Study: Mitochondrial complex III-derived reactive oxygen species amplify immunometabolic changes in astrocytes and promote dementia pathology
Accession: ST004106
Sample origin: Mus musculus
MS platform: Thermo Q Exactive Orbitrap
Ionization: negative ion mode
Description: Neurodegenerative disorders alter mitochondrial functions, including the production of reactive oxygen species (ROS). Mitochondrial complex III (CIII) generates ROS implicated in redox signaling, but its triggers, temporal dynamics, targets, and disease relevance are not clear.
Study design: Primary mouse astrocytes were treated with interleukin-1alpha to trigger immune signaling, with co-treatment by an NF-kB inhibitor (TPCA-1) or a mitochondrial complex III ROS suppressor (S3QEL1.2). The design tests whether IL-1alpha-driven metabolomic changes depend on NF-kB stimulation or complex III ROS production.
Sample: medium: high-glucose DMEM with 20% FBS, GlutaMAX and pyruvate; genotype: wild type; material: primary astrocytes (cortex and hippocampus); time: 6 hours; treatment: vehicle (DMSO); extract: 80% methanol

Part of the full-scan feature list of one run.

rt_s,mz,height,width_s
843,316.876,3.5e4,19
843,456.847,3.3e4,35
844,314.880,4.0e5,54
844,198.918,1.8e5,58
844,272.883,1.7e5,46
844,588.074,1.3e5,16
844,352.849,9.5e4,47
844,410.880,5.5e4,54
844,315.879,4.7e4,50
844,278.934,4.3e4,59
844,273.883,3.9e4,54
844,135.031,3.6e4,17
845,252.924,3.7e5,28
845,276.937,2.4e5,59
845,209.030,1.1e5,39
845,242.007,6.3e4,16
845,200.943,5.3e4,40
845,332.890,4.8e4,55
845,358.940,4.0e4,30
845,554.810,3.4e4,22
845,348.912,3.0e4,17
847,640.140,2.3e5,14
847,272.924,6.8e4,54
847,374.913,4.9e4,59
847,253.924,3.6e4,31
847,308.057,3.0e4,33
848,136.891,9.2e4,67
848,192.911,6.5e4,51
848,165.040,6.0e4,28
848,418.877,3.4e4,30
848,278.920,3.0e4,23
849,134.895,2.9e5,72
849,312.891,1.0e5,23
849,208.934,8.7e4,19
849,276.895,5.3e4,32
849,176.944,5.1e4,51
849,392.857,3.7e4,47
849,135.895,3.4e4,83
849,328.925,3.1e4,21
850,234.913,2.0e5,30
850,434.851,1.5e5,50
850,260.963,1.1e5,28
850,330.901,1.1e5,22
850,298.931,9.0e4,49
850,283.028,8.2e4,32
850,175.946,7.3e4,49
850,280.909,5.9e4,53
850,374.846,5.0e4,41
850,258.926,3.9e4,56
850,408.891,3.8e4,31
850,320.984,3.5e4,30
850,238.910,3.2e4,27
850,210.931,3.2e4,19
852,261.072,1.9e5,12
852,271.057,1.2e5,10
852,387.045,9.6e4,12
852,260.975,8.2e4,35
852,450.981,7.7e4,13
852,269.941,4.7e4,25
852,169.984,4.0e4,13
852,277.937,3.4e4,47
852,380.922,3.0e4,18
853,289.068,4.4e5,12
853,298.919,8.4e4,35
853,535.084,7.2e4,14
853,175.998,6.2e4,12
853,305.958,3.5e4,83
853,358.887,3.0e4,47
854,342.966,3.5e4,25
854,228.981,3.2e4,27
856,195.906,1.9e5,53
856,170.977,6.8e4,16
856,139.040,3.6e4,142
857,247.057,2.9e5,12
857,322.929,1.3e5,8
857,186.965,1.1e5,14
857,229.046,7.7e4,10
857,228.921,7.1e4,14
857,384.885,3.9e4,8
857,156.936,3.9e4,21
857,457.050,3.8e4,7
858,88.988,4.2e5,17
858,387.034,1.0e5,9
858,348.902,8.0e4,12
858,436.962,5.1e4,24
858,288.949,4.9e4,13
858,352.968,3.8e4,9
858,263.958,3.4e4,8
858,210.972,3.4e4,12
860,744.083,9.1e4,17
860,345.024,3.6e4,6
860,138.980,3.0e4,15
861,238.981,4.2e5,61
861,145.062,3.3e5,5
861,124.007,2.4e5,10
861,196.950,2.3e5,4
861,242.080,1.8e5,5
861,160.061,1.7e5,5
861,140.012,1.2e5,6
861,259.022,1.1e5,8
861,180.066,7.6e4,4
861,98.967,4.4e4,58
861,196.941,4.2e4,20
861,220.970,4.2e4,49
862,282.953,3.4e5,20
862,334.957,3.3e5,12
862,314.894,1.8e5,75
862,148.964,7.6e4,13
862,336.877,6.9e4,40
862,236.893,4.6e4,20
862,332.881,3.8e4,22
862,350.890,3.4e4,8
863,254.903,4.1e5,23
863,266.900,3.8e5,13
863,216.918,3.7e5,23
863,270.925,2.5e5,24
863,371.538,2.2e5,15
863,272.914,2.1e5,23
863,300.950,1.5e5,25
863,412.860,6.4e4,22
863,624.889,6.2e4,25
863,267.900,4.5e4,13
863,178.922,4.2e4,9
863,404.043,3.8e4,22
863,143.915,3.7e4,88
863,344.877,3.0e4,10
865,602.905,2.2e5,18
865,442.016,2.1e5,18
865,324.909,1.3e5,10
865,246.932,4.0e4,13
865,342.919,3.8e4,9
865,354.974,3.1e4,8
866,158.910,6.2e4,15
866,135.031,4.0e4,94
866,96.965,3.6e4,15
866,149.994,3.0e4,85
867,386.095,1.6e5,13
867,700.881,1.4e5,15
867,773.197,7.9e4,13
867,586.933,6.4e4,20
867,274.964,6.0e4,13
867,79.957,3.9e4,14
867,344.029,3.0e4,14
868,402.994,2.8e5,18
868,252.960,2.5e5,14
868,282.970,1.6e5,15
868,314.875,1.1e5,11
868,178.950,1.1e5,19
868,412.849,8.2e4,13
868,269.950,5.8e4,15
868,604.898,3.9e4,15
868,138.056,3.0e4,86
870,176.917,3.3e5,13
870,97.959,1.5e5,15
870,254.894,1.3e5,11
870,218.905,1.2e5,14
870,197.885,9.5e4,17
870,276.842,8.8e4,10
870,232.883,8.4e4,13
870,175.937,7.9e4,23
870,114.936,7.0e4,227
870,294.862,5.7e4,19
870,198.927,5.6e4,14
870,236.883,5.4e4,10
870,276.918,5.1e4,11
870,299.955,4.5e4,15
870,187.025,4.4e4,14
870,722.863,4.3e4,22
870,412.840,3.7e4,6
870,238.891,3.6e4,10
870,330.892,3.3e4,22
870,72.009,3.0e4,199
870,580.929,3.0e4,9
871,336.858,1.4e5,10
871,259.839,1.2e5,10
871,118.942,1.1e5,18
871,276.927,9.8e4,20
871,314.864,9.6e4,8
871,141.019,8.1e4,10
871,303.458,7.8e4,17
871,603.904,5.1e4,11
871,178.964,4.7e4,17
871,316.871,3.4e4,8
871,316.861,3.2e4,5
871,434.832,3.1e4,9
872,111.020,2.5e5,270
872,218.944,1.1e5,19
872,291.027,6.4e4,302
872,96.963,6.1e4,17
872,504.944,4.2e4,22
872,260.953,3.5e4,20
872,820.825,3.5e4,10
872,350.891,3.5e4,9
872,198.880,3.0e4,11
873,252.914,2.1e5,23
873,336.867,9.0e4,17
873,238.901,5.2e4,23
873,298.953,4.9e4,8
873,238.972,4.5e4,19
873,218.914,3.8e4,15
873,198.908,3.0e4,13
875,604.069,5.5e4,14
875,298.909,4.4e4,25
875,217.948,3.1e4,19
876,131.082,4.1e5,24
876,275.016,4.9e4,42
876,354.061,3.9e4,19
876,352.958,3.3e4,8
877,200.986,2.9e5,17
877,359.002,4.3e4,13
879,138.970,4.2e5,15
880,191.009,2.9e5,15
880,204.026,3.8e4,251
881,282.479,1.7e5,15
881,601.921,9.7e4,17
881,191.006,8.7e4,22
881,254.991,6.0e4,11
881,699.899,5.5e4,17
881,191.001,4.2e4,24
882,402.010,1.1e5,17
882,274.472,5.3e4,10
884,563.967,3.2e5,17
884,251.469,2.3e5,17
884,300.458,1.7e5,15
884,309.166,7.0e4,25
884,296.982,4.5e4,13
884,260.475,3.7e4,15
884,158.950,3.4e4,51
884,140.986,3.2e4,245
884,165.067,3.2e4,190
885,191.030,3.0e5,18
885,158.910,5.1e4,28
885,330.952,4.7e4,22
885,290.967,4.1e4,11
886,371.974,8.7e4,27
886,623.904,4.5e4,18
886,585.949,4.5e4,17
886,506.918,4.2e4,22
887,168.999,4.1e5,18
887,372.970,3.4e5,32
887,293.997,2.1e5,23
887,184.954,1.8e5,19
887,310.966,1.8e5,19
887,290.945,1.4e5,20
887,332.948,1.0e5,19
887,450.948,5.3e4,28
887,229.020,4.5e4,13
887,176.035,4.3e4,231
887,436.965,3.1e4,17
887,198.959,3.1e4,73
889,408.942,1.0e5,18
889,430.924,6.9e4,18
889,217.016,4.9e4,22
889,254.999,4.5e4,13
889,256.236,3.8e4,191
890,191.033,1.0e5,14
890,310.978,9.7e4,18
890,213.001,5.9e4,15
890,312.942,4.8e4,23
890,296.990,4.1e4,17
890,408.955,3.7e4,20
890,116.043,3.5e4,240
890,123.028,3.5e4,254
890,140.072,3.0e4,222
891,360.970,1.1e5,28
891,191.038,4.5e4,12
891,190.997,4.1e4,24
891,121.039,3.2e4,67
891,273.942,3.2e4,11
893,191.027,3.0e5,14
893,292.923,1.2e5,56
893,458.948,8.6e4,26
893,556.909,5.2e4,19
894,85.029,3.2e5,19
894,412.869,1.4e5,51
894,268.997,7.5e4,20
894,191.036,5.0e4,22
894,392.956,3.2e4,18
895,216.013,3.2e4,216
896,282.029,4.1e4,15
899,225.999,6.6e4,19
899,368.999,6.3e4,28
899,434.864,4.9e4,42
899,232.902,3.3e4,84
900,412.882,7.2e4,37
900,217.003,5.5e4,60
900,124.007,3.6e4,31
902,94.980,1.0e5,292
902,334.879,5.9e4,62
903,159.114,4.4e5,22
903,254.913,3.3e5,59
903,205.035,6.8e4,18
903,314.880,6.7e4,41
903,410.879,6.5e4,83
903,396.895,6.2e4,51
903,304.060,5.6e4,15
903,418.877,3.6e4,46
903,190.952,3.5e4,10
904,434.851,8.8e4,77
904,175.025,7.7e4,15
905,298.931,9.6e4,53
905,239.982,3.9e4,65
905,169.087,3.3e4,191
907,160.117,3.6e4,24
907,456.847,3.0e4,21
908,314.905,2.2e5,86
908,358.940,4.8e4,51
908,356.861,4.6e4,59
908,135.020,3.5e4,216
908,238.910,3.4e4,57
908,278.934,3.0e4,50
909,178.960,1.3e5,59
909,432.970,7.3e4,15
909,166.051,4.3e4,259
909,176.944,3.6e4,44
911,276.937,1.9e5,62
911,298.919,9.6e4,54
911,175.946,5.9e4,41
911,191.087,3.1e4,12
912,422.087,3.4e5,14
912,336.887,1.0e5,83
912,244.997,8.5e4,13
912,304.187,5.7e4,26
912,276.895,5.1e4,77
912,215.981,5.0e4,15
912,380.921,4.2e4,45
912,263.041,4.0e4,13
913,264.952,9.1e4,74
913,370.020,8.9e4,18
913,308.057,3.5e4,163
913,158.910,3.5e4,17
913,456.832,3.3e4,78
913,280.909,3.1e4,67
914,258.926,3.6e4,67
914,358.927,3.0e4,45
916,342.966,6.1e4,50
916,320.971,3.9e4,55
918,486.081,9.5e4,15
920,584.057,5.9e4,15
920,352.849,4.3e4,22
920,275.872,3.8e4,28
921,274.872,1.8e5,31
921,562.074,5.1e4,12
921,246.062,3.4e4,31
921,190.950,3.1e4,36
922,191.011,1.4e5,37
922,157.014,5.7e4,22
923,154.965,1.0e5,19
923,543.949,3.4e4,14
925,301.483,4.2e5,17
925,191.012,1.4e5,8
925,442.017,7.8e4,21
925,236.902,5.5e4,50
926,323.146,1.4e5,26
926,641.928,1.1e5,17
926,272.471,8.2e4,21
926,625.956,3.9e4,13
926,272.894,3.5e4,46
926,739.906,3.1e4,15
927,521.983,3.3e5,18
927,603.973,2.7e5,17
927,302.481,6.2e4,17
927,663.911,5.3e4,19
927,262.039,3.7e4,18
929,320.461,5.8e4,14
930,252.924,2.7e5,44
930,312.891,6.9e4,44
931,234.913,1.4e5,42
931,330.901,7.0e4,35
931,348.912,3.1e4,27
934,247.046,1.3e5,13
934,141.056,3.8e4,83
935,185.045,6.4e4,15
936,191.013,1.0e5,23
940,191.016,1.8e5,9
940,240.871,1.6e5,22
940,238.870,1.3e5,20
940,237.871,1.0e5,20
940,236.870,6.4e4,19
940,327.063,3.1e4,23
941,132.030,1.3e5,78
941,146.046,1.3e5,110
941,234.872,9.6e4,19
941,460.998,4.5e4,25
941,160.892,3.9e4,19
941,137.987,3.9e4,148
941,156.894,3.5e4,16
943,239.871,7.0e4,20
943,162.893,6.0e4,19
943,482.980,4.6e4,29
943,239.140,4.1e4,181
943,401.992,3.3e4,15
943,245.023,3.1e4,15
944,287.110,2.9e5,27
944,402.994,1.4e5,16
944,363.021,1.2e5,25
944,601.011,1.2e5,15
944,347.060,7.6e4,25
944,242.872,6.7e4,20
944,411.150,5.3e4,18
